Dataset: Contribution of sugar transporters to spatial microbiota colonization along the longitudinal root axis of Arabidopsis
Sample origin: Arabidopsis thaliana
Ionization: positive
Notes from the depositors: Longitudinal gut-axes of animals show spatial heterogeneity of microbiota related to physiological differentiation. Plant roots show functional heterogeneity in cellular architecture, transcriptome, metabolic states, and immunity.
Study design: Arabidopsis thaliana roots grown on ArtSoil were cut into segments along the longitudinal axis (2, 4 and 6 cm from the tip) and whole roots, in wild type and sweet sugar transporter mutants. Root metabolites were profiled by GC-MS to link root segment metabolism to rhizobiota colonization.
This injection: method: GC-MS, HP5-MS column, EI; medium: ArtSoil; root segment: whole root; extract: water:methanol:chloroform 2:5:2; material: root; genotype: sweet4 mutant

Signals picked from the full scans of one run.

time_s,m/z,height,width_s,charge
432,160.0,3.0e3,1,1
433,111.0,3.0e3,2,-
435,137.0,4.0e3,1,-
436,188.1,1.5e4,1,1
436,146.0,1.2e4,2,-
436,103.0,9.3e3,2,-
436,170.1,9.1e3,1,-
436,171.0,5.0e3,2,-
436,129.0,4.1e3,2,-
436,61.0,2.9e3,2,-
436,142.0,2.8e3,2,-
436,128.0,3.0e3,2,-
437,152.0,8.5e3,2,1
437,167.0,3.1e3,2,1
437,355.1,5.3e3,2,1
437,267.0,4.4e3,1,1
439,71.1,9.6e3,2,-
439,85.1,7.5e3,2,-
440,191.0,3.7e3,2,1
442,201.1,3.5e3,2,-
443,187.1,1.5e4,1,1
443,117.0,8.8e3,2,-
445,266.9,3.0e3,1,1
445,355.0,2.8e3,1,-
446,159.0,4.1e3,1,-
446,114.1,6.5e3,2,-
446,115.0,4.1e3,2,-
446,216.1,1.6e4,1,1
446,188.1,1.6e4,1,1
446,133.0,7.1e3,2,-
446,231.0,3.4e3,1,1
448,179.0,4.3e3,3,-
448,104.0,4.0e3,2,-
448,106.0,1.8e4,2,-
448,195.1,1.7e4,1,1
448,178.0,9.6e3,2,-
448,82.5,9.5e3,2,-
448,117.0,6.9e3,2,-
448,150.0,5.7e3,2,-
448,136.0,4.4e3,2,-
448,105.0,4.3e3,2,-
450,172.1,6.0e3,2,-
450,89.0,3.5e3,2,-
450,68.0,3.2e3,2,-
451,103.0,1.0e4,3,-
451,189.0,4.0e3,2,-
451,207.0,1.7e4,1,1
451,146.1,1.6e4,2,-
451,74.1,1.5e4,2,-
451,249.0,1.1e4,1,1
451,188.1,1.1e4,2,-
451,170.1,8.7e3,2,-
451,191.0,5.6e3,2,-
451,142.1,4.6e3,1,-
451,171.0,2.7e3,2,-
451,265.0,1.9e4,1,1
451,251.0,4.0e3,2,-
451,187.1,4.9e3,2,-
453,97.1,4.5e3,2,-
453,137.0,3.5e3,2,1
453,121.0,2.7e3,2,-
454,133.0,2.6e4,2,-
454,211.0,2.0e4,2,1
454,256.1,1.9e4,1,1
454,135.0,1.3e4,2,-
454,195.0,1.3e4,1,1
454,98.1,1.0e4,2,-
454,89.0,6.1e3,2,-
454,180.9,3.5e3,2,1
454,115.0,3.4e3,2,-
454,225.0,3.4e3,1,-
454,166.9,2.9e3,1,-
454,150.9,2.7e3,2,-
454,119.0,4.4e3,2,-
455,166.0,2.8e3,2,-
456,151.0,2.9e3,2,-
460,119.0,1.0e4,2,1
460,104.0,9.7e3,1,-
460,80.5,7.5e3,1,-
460,101.0,7.2e3,2,-
460,116.0,6.8e3,2,-
460,88.0,4.0e3,2,-
460,87.0,3.3e3,2,-
461,103.0,2.0e4,2,-
461,86.0,1.4e4,2,-
461,218.1,1.4e4,1,1
461,146.1,1.2e4,2,-
461,191.1,1.1e4,1,1
461,100.0,1.0e4,1,-
461,117.0,8.8e3,2,-
461,171.0,5.4e3,1,-
461,105.0,4.7e3,2,-
461,162.0,4.6e3,2,1
461,115.0,3.9e3,2,-
461,61.0,3.5e3,2,-
461,204.0,2.9e3,2,-
461,189.0,2.7e3,2,-
461,268.0,2.9e3,1,1
461,253.0,2.7e4,1,1
461,225.0,1.2e4,1,1
461,227.0,8.5e3,1,1
461,237.0,8.1e3,1,1
461,180.9,3.1e3,1,-
463,188.1,9.7e3,1,1
463,216.1,9.1e3,1,-
463,172.0,5.2e3,2,1
463,114.0,2.9e3,2,-
463,217.0,2.8e3,2,-
463,231.1,3.5e3,2,1
464,84.1,1.5e4,2,-
464,70.1,2.3e4,1,-
464,170.2,1.8e4,2,1
464,98.1,1.6e4,1,-
464,99.1,1.6e4,2,-
464,113.1,1.3e4,1,-
464,112.1,1.2e4,1,-
464,126.1,9.3e3,2,-
464,83.1,7.7e3,1,-
464,141.1,7.2e3,2,1
464,97.1,5.1e3,2,-
464,140.1,3.2e3,2,-
467,117.0,5.2e3,2,-
467,201.1,4.3e3,1,1
468,112.1,1.0e4,2,-
469,181.0,6.9e3,2,1
471,85.1,8.5e3,2,-
473,113.1,3.3e3,2,-
473,71.1,1.3e4,2,-
473,98.1,4.3e3,2,-
473,112.1,3.4e3,2,-
474,102.0,3.0e3,2,-
474,139.0,5.6e3,2,-
474,126.0,8.6e3,3,-
474,95.0,2.9e3,4,-
475,86.0,3.2e3,2,-
475,285.1,1.2e4,1,1
475,118.0,6.8e3,2,-
475,91.0,5.4e3,2,-
475,116.0,5.1e3,2,-
475,143.0,4.6e3,2,-
475,108.0,4.5e3,2,-
476,215.1,9.1e3,1,1
476,132.0,6.5e3,2,-
476,83.0,3.8e3,2,-
478,370.1,3.1e3,1,-
478,281.0,2.0e4,1,1
478,369.1,7.3e3,2,-
478,207.0,3.3e3,2,-
479,71.1,1.3e4,2,-
479,85.1,8.9e3,2,-
479,70.1,7.3e3,2,-
479,141.1,4.1e3,1,-
479,156.0,1.1e4,2,1
479,99.1,3.8e3,2,-
480,100.1,2.4e4,2,-
480,103.0,7.8e3,2,-
480,86.0,4.8e3,2,-
480,114.1,3.4e3,2,-
480,117.0,1.5e4,2,-
480,133.0,9.9e3,2,-
480,246.1,9.4e3,2,1
480,128.0,9.1e3,1,-
480,101.0,6.0e3,2,-
480,129.1,5.5e3,2,-
480,142.1,4.6e3,2,-
480,102.0,2.8e3,2,-
482,193.0,4.9e3,2,1
482,170.0,2.9e3,2,-
482,169.0,1.2e4,1,-
482,87.0,2.9e3,2,-
483,133.0,1.1e4,2,-
483,105.0,5.2e3,2,-
485,169.0,1.3e4,2,-
485,227.1,6.1e3,1,1
485,217.0,3.7e3,2,1
486,210.9,3.2e3,2,-
489,180.0,3.8e3,2,-
489,379.1,2.8e3,1,1
490,265.0,6.9e3,1,1
490,369.1,2.4e4,1,1
490,207.0,7.9e3,2,1
490,249.0,4.6e3,1,1
490,128.0,2.8e3,2,-
492,174.1,1.6e4,2,-
492,114.0,4.0e3,2,-
492,146.1,2.4e4,2,-
492,66.0,1.8e4,2,-
492,74.0,1.7e4,2,-
492,100.0,1.3e4,2,-
492,87.0,1.3e4,2,-
492,132.0,1.1e4,2,-
492,115.0,5.8e3,2,-
492,64.0,4.4e3,2,-
492,86.0,3.6e3,2,-
492,186.1,1.0e4,2,1
492,133.0,9.1e3,2,-
492,204.1,8.5e3,2,1
492,155.0,4.7e3,2,-
492,157.0,4.3e3,2,-
492,101.0,3.8e3,2,-
492,116.0,3.1e3,2,-
493,156.0,2.7e3,2,-
495,100.0,1.0e4,2,-
495,144.0,5.6e3,2,-
495,159.0,2.7e3,2,-
495,248.0,5.7e3,2,1
496,152.0,3.2e3,1,-
496,90.0,3.1e3,2,-
496,61.0,3.0e3,2,-
496,101.0,8.9e3,2,-
497,116.1,2.2e4,1,-
497,103.0,1.2e4,2,-
497,191.1,6.2e3,2,1
497,88.0,4.8e3,2,-
497,145.0,3.3e3,2,-
497,89.0,3.9e3,3,-
499,228.0,7.2e3,2,-
499,98.0,3.3e3,2,-
499,194.0,6.2e3,1,-
499,181.0,3.5e3,2,-
500,227.0,3.0e3,2,-
500,110.0,2.2e4,2,1
500,336.0,1.4e4,1,1
500,241.0,6.2e3,1,-
500,211.0,3.5e3,2,1
500,242.0,3.0e3,2,-
501,113.1,4.0e3,2,-
502,217.0,4.5e3,2,-
505,91.0,2.0e4,2,1
505,65.0,1.6e4,1,-
505,80.0,1.2e4,2,-
505,64.0,5.6e3,2,-
505,115.0,1.3e4,2,-
505,119.1,1.0e4,2,1
505,105.0,9.3e3,2,-
505,129.1,7.3e3,4,-
505,128.0,7.2e3,2,-
505,145.0,5.1e3,4,-
506,143.0,2.7e3,5,-
506,100.1,1.6e4,2,-
506,158.0,6.8e3,2,-
506,102.0,3.1e3,3,-
506,61.0,2.8e3,3,-
507,144.0,1.3e4,2,-
507,103.0,1.3e4,2,-
507,146.1,1.0e4,2,-
507,74.1,9.5e3,3,-
507,159.1,8.1e3,3,-
507,219.1,7.9e3,2,1
507,114.1,5.9e3,2,-
507,118.0,5.8e3,4,-
507,113.1,4.2e3,3,-
507,101.0,3.6e3,2,-
507,188.0,2.9e3,1,-
507,234.1,6.4e3,1,1
507,70.1,6.1e3,3,-
507,97.0,2.7e3,3,-
507,85.1,2.4e4,2,-
507,71.1,1.7e4,2,-
507,99.1,6.8e3,2,-
507,84.1,6.2e3,2,-
507,86.0,3.6e3,2,-
507,155.1,3.6e3,2,-
507,141.1,4.8e3,2,-
508,117.0,2.0e4,4,-
509,228.0,7.0e3,1,-
509,98.0,3.5e3,2,-
510,131.1,2.6e4,2,-
510,171.1,4.0e3,2,1
511,186.0,6.2e3,2,1
514,133.0,1.7e4,2,-
514,262.1,1.2e4,1,1
514,117.0,6.2e3,2,-
514,114.0,5.9e3,2,-
514,172.0,5.2e3,1,-
514,116.0,3.5e3,2,-
514,188.0,3.4e3,2,-
515,259.0,4.1e3,2,1
515,189.1,2.7e3,2,-
515,180.0,3.2e3,1,-
517,102.1,1.1e4,2,-
517,232.1,1.1e4,1,1
517,100.0,6.4e3,2,-
517,260.1,4.7e3,2,1
517,142.1,2.8e3,2,-
518,99.1,9.2e3,2,-
518,84.1,8.1e3,2,-
518,173.1,6.4e3,1,-
518,155.1,6.3e3,2,-
518,128.0,4.6e3,2,-
518,83.0,4.1e3,3,-
519,156.1,4.5e3,2,-
519,112.0,3.5e3,3,-
519,204.1,1.7e4,2,-
519,129.0,1.2e4,2,-
519,373.1,9.4e3,2,1
519,217.1,6.4e3,2,-
519,293.1,4.5e3,1,1
519,203.0,1.3e4,2,-
519,70.1,1.1e4,3,-
519,219.1,1.0e4,1,-
519,97.0,2.8e3,3,-
519,118.0,1.6e4,2,-
519,104.0,1.4e4,2,-
519,175.0,1.4e4,2,-
519,113.1,1.0e4,3,-
519,101.0,8.0e3,2,-
519,88.0,4.2e3,2,-
519,295.1,3.1e3,2,-
520,197.0,2.5e4,2,1
520,107.0,2.1e4,2,1
520,178.0,2.1e4,2,-
520,61.0,2.1e4,2,1
520,87.0,2.0e4,2,-
520,239.0,2.0e4,2,1
520,145.0,1.9e4,2,-
520,116.0,1.8e4,2,-
520,120.0,1.7e4,2,-
520,180.0,1.6e4,2,-
520,89.0,1.6e4,2,-
520,176.0,1.1e4,2,-
520,161.0,1.0e4,2,-
520,102.0,9.4e3,2,-
520,287.1,9.4e3,2,1
520,91.0,9.2e3,2,-
520,164.0,6.9e3,2,-
520,237.0,6.2e3,2,-
520,143.0,5.2e3,2,-
520,311.1,3.5e3,2,-
520,92.9,2.9e3,3,-
520,387.2,1.2e4,1,1
520,126.1,1.0e4,3,-
520,89.9,7.0e3,2,-
520,252.0,4.2e3,2,-
520,96.0,4.1e3,2,-
520,162.0,3.1e3,2,-
520,281.0,2.9e3,2,-
522,224.0,3.7e3,2,-
522,254.1,3.2e3,2,-
523,286.0,3.3e3,2,-
523,144.0,2.7e3,2,-
523,146.1,5.9e3,2,-
524,131.0,2.2e4,2,-
524,129.1,1.1e4,2,-
524,85.1,9.3e3,2,-
524,101.0,8.9e3,2,-
524,173.0,2.3e4,2,1
524,116.0,5.7e3,2,-
524,113.0,3.5e3,2,-
525,163.0,7.3e3,2,1
525,181.0,2.3e4,2,1
525,155.0,1.8e4,2,1
525,171.0,8.9e3,2,-
525,136.9,6.2e3,2,1
525,164.9,3.9e3,2,-
527,211.1,6.4e3,2,1
527,68.0,2.9e3,2,-
528,183.0,1.3e4,2,-
528,340.9,2.8e3,2,-
529,231.0,1.5e4,1,1
530,136.0,1.9e4,2,1
530,106.0,1.2e4,2,-
532,101.0,3.5e3,2,-
532,221.0,3.4e3,2,1
532,128.0,3.2e3,2,-
532,146.1,1.6e4,2,-
532,132.0,1.0e4,2,-
532,220.1,9.5e3,2,-
532,133.0,7.8e3,2,-
532,86.0,3.7e3,3,-
532,129.0,3.6e3,2,-
532,114.0,3.4e3,2,-
532,80.5,3.4e3,1,-
532,87.0,3.4e3,2,-
532,204.0,3.1e3,1,-
532,248.1,3.0e3,2,1
532,100.1,1.2e4,3,-
532,233.1,4.0e3,2,-
532,260.1,3.9e3,1,1
532,170.0,3.5e3,1,-
534,115.1,1.4e4,2,-
534,232.1,1.1e4,3,-
534,216.1,7.5e3,2,-
534,116.1,3.9e3,2,-
536,156.1,3.1e3,2,-
536,85.1,7.4e3,2,-
536,84.1,3.3e3,2,-
540,117.0,8.2e3,4,-
540,112.0,5.0e3,1,-
540,256.0,3.2e3,2,1
540,162.0,3.0e3,1,-
541,217.0,4.5e3,2,-
541,86.0,1.9e4,1,-
541,100.0,1.3e4,1,-
541,87.0,3.0e3,2,-
541,276.1,1.3e4,1,1
541,101.0,3.6e3,2,-
541,246.1,3.3e3,2,-
542,133.0,1.5e4,2,-
542,172.0,2.0e4,1,-
